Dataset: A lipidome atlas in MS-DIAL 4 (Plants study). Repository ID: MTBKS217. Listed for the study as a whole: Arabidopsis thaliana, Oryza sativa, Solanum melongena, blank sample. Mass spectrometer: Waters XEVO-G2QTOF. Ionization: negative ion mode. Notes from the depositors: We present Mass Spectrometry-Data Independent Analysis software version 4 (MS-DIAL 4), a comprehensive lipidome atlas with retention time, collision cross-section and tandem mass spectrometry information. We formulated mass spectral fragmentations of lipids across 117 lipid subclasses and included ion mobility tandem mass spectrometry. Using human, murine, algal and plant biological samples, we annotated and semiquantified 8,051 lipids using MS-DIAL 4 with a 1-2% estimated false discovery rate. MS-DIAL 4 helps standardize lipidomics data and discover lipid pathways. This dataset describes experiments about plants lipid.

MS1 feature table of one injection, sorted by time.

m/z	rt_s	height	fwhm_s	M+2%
148.052	299	3.0e2	11	-
150.065	299	2.9e2	10	-
156.979	299	3.6e2	10	-
107.023	299	3.3e2	7	-
221.845	299	2.2e2	3	-
768.554	300	4.0e2	6	-
824.544	300	3.0e2	3	-
257.822	300	2.9e2	7	-
901.554	300	2.5e2	5	-
1112.489	300	2.7e2	12	-
984.646	300	3.8e2	4	-
144.881	300	3.6e2	4	-
872.688	300	3.0e2	1	-
797.606	300	2.9e2	3	-
231.933	300	2.3e2	11	-
322.717	300	5.8e2	2	-
794.577	300	2.4e2	19	-
159.978	301	6.5e2	5	-
195.810	301	6.8e2	3	-
858.630	301	6.0e2	3	-
897.639	301	2.6e2	4	-
987.497	301	2.6e2	3	-
621.388	302	5.6e2	4	-
824.571	302	4.4e2	5	-
1113.495	302	3.6e2	5	-
825.545	302	2.7e2	3	-
596.448	302	5.9e2	4	-
463.455	302	5.6e2	3	-
1011.552	302	4.2e2	5	-
695.470	302	2.4e2	14	-
700.568	302	2.3e2	5	-
219.848	303	6.1e2	3	-
859.633	303	3.5e2	3	-
137.010	303	3.4e2	4	-
199.806	303	3.3e2	5	-
889.673	303	2.9e2	7	-
710.601	303	2.9e2	5	-
524.394	303	2.9e2	3	-
858.618	303	6.0e2	4	-
255.822	303	4.3e2	8	-
1111.501	303	3.8e2	4	-
878.642	303	3.8e2	2	-
833.591	303	2.6e2	3	-
870.491	304	3.2e2	5	-
102.933	304	3.6e2	7	-
982.539	304	3.6e2	4	-
838.561	304	3.1e2	2	-
1014.528	304	3.0e2	7	-
840.593	304	2.6e2	3	-
826.554	304	2.4e2	9	-
134.037	305	4.4e2	6	-
942.641	305	3.4e2	2	-
543.463	305	3.8e2	4	-
867.630	305	3.2e2	3	-
1022.505	305	4.0e2	2	-
1016.666	305	3.8e2	2	-
888.681	305	3.4e2	4	-
869.545	305	2.9e2	4	-
137.007	305	2.6e2	2	-
991.641	305	2.3e2	2	-
796.588	306	5.9e2	2	-
952.498	306	5.7e2	3	-
968.671	306	5.1e2	3	-
876.670	306	4.6e2	2	-
802.552	306	3.4e2	3	-
838.575	306	3.2e2	2	-
1038.510	306	2.9e2	6	-
106.042	306	2.8e2	7	-
1005.494	306	2.7e2	3	-
231.931	306	2.6e2	2	-
1023.697	306	2.5e2	2	-
854.672	306	4.4e2	2	-
627.480	306	5.2e2	2	-
952.642	306	5.2e2	4	-
504.419	306	3.1e2	2	-
809.599	306	2.6e2	1	-
884.542	306	2.4e2	3	-
1084.518	306	5.9e2	2	-
943.509	306	4.6e2	3	-
187.940	306	3.0e2	7	-
1068.504	307	6.6e2	2	-
1067.514	307	5.8e2	3	-
257.814	307	3.1e2	3	-
123.055	307	3.0e2	3	-
797.593	307	2.4e2	2	-
989.645	307	4.7e2	2	-
960.502	307	4.1e2	4	-
150.067	307	3.6e2	2	-
221.843	307	3.2e2	2	-
1037.523	307	3.0e2	3	-
988.498	307	2.8e2	6	-
257.825	307	2.5e2	3	-
858.632	307	2.4e2	1	-
939.711	307	2.4e2	1	-
637.510	307	4.5e2	2	-
914.677	307	2.2e2	1	-
828.652	308	2.7e2	5	-
983.533	308	2.5e2	5	-
986.518	308	6.7e2	7	-
199.802	308	5.7e2	2	-
124.052	308	5.5e2	4	-
959.504	308	5.0e2	5	-
200.858	308	3.8e2	4	-
1011.553	308	2.9e2	2	-
125.035	308	2.5e2	13	-
771.570	308	5.6e2	3	-
800.551	308	3.5e2	13	-
219.841	308	3.4e2	4	-
1084.495	309	5.0e2	7	-
195.814	309	2.4e2	3	-
617.495	309	6.7e2	3	-
872.684	309	3.7e2	4	-
834.635	310	5.1e2	3	-
137.035	310	4.7e2	4	-
868.617	310	4.3e2	7	-
631.432	310	4.2e2	4	-
127.050	310	2.9e2	4	-
501.386	310	3.3e2	4	-
142.882	310	3.3e2	6	-
772.624	310	3.0e2	4	-
1028.503	310	2.6e2	5	-
453.435	310	2.6e2	4	-
1012.572	310	2.2e2	5	-
887.660	311	5.6e2	3	-
985.654	311	3.1e2	4	-
134.033	311	3.0e2	10	-
805.630	312	3.5e2	4	-
485.282	312	2.2e2	6	-
972.711	313	2.2e2	11	-
219.845	313	6.4e2	8	-
255.826	313	6.0e2	9	-
1074.605	313	5.2e2	9	-
715.586	313	4.3e2	9	-
200.860	313	4.2e2	7	-
1019.574	313	4.2e2	7	-
144.883	313	3.8e2	7	-
1010.482	313	3.6e2	8	-
688.557	313	2.8e2	5	-
197.807	314	6.9e2	10	-
134.895	314	6.7e2	7	-
935.523	314	5.1e2	8	-
993.562	314	3.2e2	7	-
1096.485	314	3.0e2	13	-
962.546	314	3.0e2	13	-
797.592	316	5.2e2	8	-
932.519	316	3.4e2	6	-
937.051	316	2.2e2	5	-
195.810	317	6.0e2	13	-
1027.439	317	3.9e2	8	-
985.552	317	3.9e2	6	-
1076.597	318	4.5e2	8	-
980.577	318	2.8e2	11	-
1035.582	318	2.2e2	13	-
1023.568	320	6.6e2	9	-
1003.545	320	5.9e2	8	-
1027.564	320	4.0e2	4	-
1033.554	320	2.9e2	8	-
485.292	323	2.4e2	8	-
1114.526	324	3.0e2	4	-
671.465	325	4.7e2	5	-
763.610	325	4.2e2	4	-
134.036	325	3.4e2	8	-
503.445	325	3.0e2	4	-
1015.642	325	2.9e2	3	-
787.630	325	2.6e2	2	-
156.979	325	2.5e2	2	-
101.933	325	4.8e2	8	-
500.421	325	2.8e2	3	-
598.470	325	2.4e2	4	-
1014.550	325	4.6e2	5	-
322.715	325	3.5e2	2	-
110.039	325	2.5e2	3	-
814.584	326	4.7e2	3	-
231.928	326	3.6e2	4	-
201.955	326	3.2e2	4	-
896.623	326	2.5e2	4	-
897.628	326	2.5e2	2	-
856.618	326	2.2e2	2	-
690.585	326	6.0e2	7	-
548.477	326	5.4e2	4	-
890.678	326	5.4e2	4	-
491.485	326	4.0e2	4	-
1112.526	326	4.0e2	2	-
635.398	326	2.8e2	5	-
899.719	326	2.6e2	3	-
669.457	326	2.6e2	7	-
940.679	326	4.1e2	4	-
786.651	326	3.2e2	2	-
603.460	326	3.1e2	2	-
320.720	326	2.7e2	5	-
561.496	326	2.4e2	2	-
987.666	326	3.1e2	3	-
122.036	326	2.4e2	3	-
485.279	326	2.3e2	4	-
809.608	327	5.8e2	3	-
142.882	327	5.0e2	3	-
816.655	327	4.2e2	5	-
981.563	327	3.4e2	2	-
1112.552	327	3.3e2	2	-
1012.687	327	2.2e2	2	-
231.934	327	4.4e2	3	-
130.039	327	4.2e2	2	-
200.858	327	3.3e2	12	-
137.008	327	3.0e2	3	-
468.456	327	2.8e2	6	-
199.806	327	2.4e2	4	-
717.613	327	6.4e2	2	-
986.663	327	5.2e2	4	-
144.925	327	4.7e2	3	-
899.697	327	4.6e2	3	-
696.473	327	2.4e2	3	-
1002.732	327	2.2e2	4	-
975.717	327	6.8e2	1	-
255.817	327	2.9e2	3	-
924.663	327	2.8e2	4	-
134.894	327	2.7e2	3	-
816.645	328	6.4e2	3	-
136.051	328	4.7e2	2	-
491.482	328	4.2e2	2	-
804.616	328	3.9e2	4	-
221.841	328	2.7e2	6	-
137.036	328	2.2e2	2	-
916.694	328	2.2e2	3	-
842.612	328	5.0e2	2	-
159.975	328	4.7e2	8	-
951.511	328	4.4e2	3	-
718.601	328	4.2e2	6	-
804.580	328	3.3e2	4	-
739.619	328	2.6e2	1	-
699.595	328	5.9e2	4	-
187.943	328	3.3e2	4	-
853.609	328	3.1e2	4	-
727.634	328	2.8e2	3	-
799.584	328	2.7e2	4	-
150.067	328	2.6e2	6	-
703.585	329	5.0e2	4	-
836.622	329	4.1e2	5	-
952.540	329	4.0e2	4	-
134.037	329	3.0e2	5	-
698.592	329	5.1e2	3	-
739.640	329	4.5e2	2	-
854.619	329	3.0e2	3	-
886.664	329	2.3e2	3	-
852.605	330	4.0e2	4	-
755.621	330	3.7e2	3	-
199.805	330	2.7e2	3	-
125.038	330	2.7e2	7	-
728.595	331	6.0e2	2	-
195.810	331	5.9e2	6	-
738.631	331	4.7e2	5	-
725.604	331	4.5e2	4	-
887.668	331	2.4e2	3	-
517.500	331	4.3e2	5	-
1044.683	331	3.5e2	4	-
866.583	332	3.5e2	4	-
920.686	333	5.4e2	5	-
1016.670	333	4.8e2	7	-
929.721	333	4.1e2	5	-
857.613	333	3.3e2	6	-
197.812	333	3.0e2	10	-
255.820	334	5.5e2	10	-
491.487	334	4.7e2	7	-
137.005	334	2.4e2	7	-
1003.556	335	5.6e2	6	-
1055.512	335	5.4e2	6	-
515.451	335	4.8e2	9	-
144.922	335	4.5e2	19	-
931.500	335	4.2e2	5	-
996.564	335	3.8e2	10	-
1011.573	335	2.8e2	6	-
257.822	337	5.8e2	4	-
999.547	337	5.1e2	8	-
134.894	337	5.1e2	7	-
200.861	337	4.3e2	5	-
962.545	337	3.5e2	7	-
320.712	337	2.8e2	8	-
873.689	339	6.2e2	6	-
1454.034	339	5.1e2	7	-
142.882	339	4.3e2	15	-
547.402	339	3.1e2	3	-
718.454	339	2.4e2	5	-
986.677	339	2.4e2	4	-
357.880	339	2.3e2	5	-
684.616	340	6.4e2	5	-
144.924	340	5.5e2	18	-
979.703	341	6.8e2	6	-
587.511	341	3.7e2	4	-
187.942	341	3.0e2	13	-
112.982	342	2.6e2	14	-
912.690	343	4.8e2	9	-
934.622	343	4.8e2	4	-
696.618	344	6.0e2	5	-
101.933	344	4.8e2	12	-
811.607	344	4.6e2	6	-
874.621	344	4.3e2	6	-
691.552	344	3.8e2	5	-
584.478	344	2.2e2	4	-
766.641	345	6.3e2	8	-
922.589	345	3.8e2	6	-
150.068	345	2.5e2	6	-
769.637	346	6.8e2	7	-
955.722	347	7.0e2	11	-
485.284	347	2.3e2	17	-
1050.549	348	5.2e2	6	-
1057.702	348	4.8e2	6	-
106.041	348	3.3e2	38	-
566.520	348	2.8e2	5	-
107.024	348	2.5e2	5	-
1056.728	349	4.2e2	9	-
1002.757	349	4.0e2	5	-
1028.705	349	3.9e2	7	-
566.444	350	4.2e2	5	-
101.937	350	3.9e2	4	-
940.700	350	3.7e2	7	-
1036.658	351	2.4e2	3	-
197.808	352	5.1e2	9	-
1010.713	352	2.3e2	2	-
671.458	352	2.2e2	6	-
101.932	352	4.9e2	2	-
529.449	352	2.8e2	2	-
871.655	353	6.3e2	3	-
134.035	353	2.3e2	6	-
583.477	353	7.0e2	5	-
159.973	353	6.6e2	3	-
199.803	353	2.6e2	2	-
881.669	353	2.3e2	4	-
1096.735	353	6.6e2	4	-
144.879	353	4.4e2	2	-
1194.717	353	4.2e2	3	-
589.517	353	3.3e2	2	-
695.465	353	3.1e2	2	-
245.948	353	3.0e2	14	-
137.035	353	2.4e2	2	-
814.662	353	2.3e2	2	-
663.431	353	5.2e2	2	-
309.080	353	3.0e2	3	-
881.644	353	2.9e2	3	-
137.009	353	2.9e2	2	-
182.834	353	2.6e2	6	-
860.638	354	3.7e2	5	-
546.473	354	3.7e2	2	-
1098.740	354	2.8e2	4	-
134.039	354	2.7e2	5	-
1131.704	354	4.4e2	4	-
505.457	354	2.2e2	1	-
1193.723	354	6.4e2	3	-
257.816	354	3.6e2	3	-
699.633	354	3.6e2	1	-
127.050	354	2.6e2	7	-
160.978	354	2.6e2	3	-
826.644	354	2.3e2	3	-
485.278	354	2.3e2	4	-
1132.719	355	4.6e2	2	-
746.629	355	4.3e2	4	-
197.811	355	4.1e2	5	-
896.673	355	2.7e2	4	-
148.052	355	2.5e2	9	-
531.481	355	5.7e2	4	-
102.935	355	2.8e2	3	-
496.486	355	2.7e2	2	-
112.987	355	2.4e2	6	-
909.608	355	2.4e2	5	-
895.673	355	2.3e2	4	-
719.628	356	5.8e2	3	-
720.615	356	5.3e2	4	-
860.652	356	4.3e2	2	-
1014.693	356	3.1e2	4	-
971.622	356	2.6e2	3	-
698.630	356	2.4e2	5	-
695.464	357	3.9e2	2	-
671.469	357	3.8e2	3	-
891.688	357	3.2e2	4	-
116.928	357	2.6e2	2	-
124.051	357	6.1e2	4	-
892.692	357	4.5e2	2	-
561.494	357	4.1e2	4	-
778.628	357	2.5e2	2	-
938.538	357	6.5e2	5	-
982.719	357	6.0e2	3	-
101.934	357	4.4e2	11	-
553.457	357	3.8e2	4	-
137.012	357	2.5e2	3	-
850.619	358	6.9e2	4	-
136.051	358	4.9e2	4	-
766.661	358	2.7e2	4	-
749.665	358	4.2e2	2	-
144.921	358	3.7e2	3	-
144.883	358	4.5e2	6	-
112.997	358	3.5e2	1	-
703.604	359	4.3e2	6	-
107.024	359	3.9e2	7	-
127.047	359	3.6e2	5	-
951.524	359	3.1e2	5	-
757.631	359	5.8e2	7	-
748.662	359	5.7e2	3	-
495.473	359	4.7e2	5	-
496.479	359	4.0e2	5	-
731.624	359	3.6e2	3	-
187.940	359	3.0e2	11	-
935.621	360	3.8e2	5	-
